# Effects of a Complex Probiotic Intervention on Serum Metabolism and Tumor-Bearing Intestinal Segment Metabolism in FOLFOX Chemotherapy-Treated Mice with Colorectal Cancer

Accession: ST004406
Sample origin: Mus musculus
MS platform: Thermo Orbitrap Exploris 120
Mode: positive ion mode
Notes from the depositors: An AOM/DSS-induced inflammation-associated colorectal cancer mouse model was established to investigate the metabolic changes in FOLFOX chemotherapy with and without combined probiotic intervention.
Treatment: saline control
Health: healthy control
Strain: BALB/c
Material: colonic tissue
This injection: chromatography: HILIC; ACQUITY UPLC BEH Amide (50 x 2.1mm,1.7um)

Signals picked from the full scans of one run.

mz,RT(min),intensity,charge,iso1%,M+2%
344.243,2.09,2.3e6,1,20,-
112.050,2.09,2.1e6,-,-,-
108.055,2.09,2.0e6,1,6,-
274.201,2.09,1.2e6,1,15,-
273.048,2.09,1.1e6,1,12,9
288.192,2.09,1.0e6,-,-,-
257.074,2.09,6.5e5,-,-,-
392.022,2.09,4.1e5,-,-,-
162.066,2.09,3.6e5,-,-,-
126.102,2.09,3.2e5,-,-,-
146.092,2.09,3.0e5,-,-,-
110.071,2.09,2.9e5,-,-,-
694.422,2.09,2.1e5,2,70,-
103.050,2.09,2.0e5,-,-,-
160.133,2.10,1.7e6,1,8,-
349.096,2.10,1.1e6,-,-,-
281.150,2.10,9.2e5,-,-,-
316.309,2.10,8.9e5,-,-,-
174.038,2.10,7.6e5,-,-,-
190.012,2.10,6.1e5,-,-,-
274.274,2.10,5.9e5,-,-,-
508.341,2.10,5.8e5,-,-,-
148.039,2.10,5.2e5,-,-,-
88.050,2.10,4.4e5,-,-,-
88.087,2.10,4.2e5,-,-,-
426.321,2.10,3.8e5,-,-,-
129.066,2.10,3.2e5,-,-,-
103.131,2.10,2.9e5,-,-,-
171.055,2.10,2.9e5,-,-,-
518.322,2.10,2.7e5,-,-,-
177.066,2.10,2.6e5,-,-,-
367.159,2.10,2.6e5,-,-,-
345.177,2.10,2.3e5,-,-,-
123.055,2.10,2.3e5,-,-,-
383.133,2.10,1.8e5,-,-,-
136.062,2.11,2.6e6,-,-,-
293.059,2.11,2.2e6,1,12,-
331.015,2.11,5.9e5,-,-,-
494.324,2.11,5.0e5,1,29,-
315.041,2.11,4.2e5,-,-,-
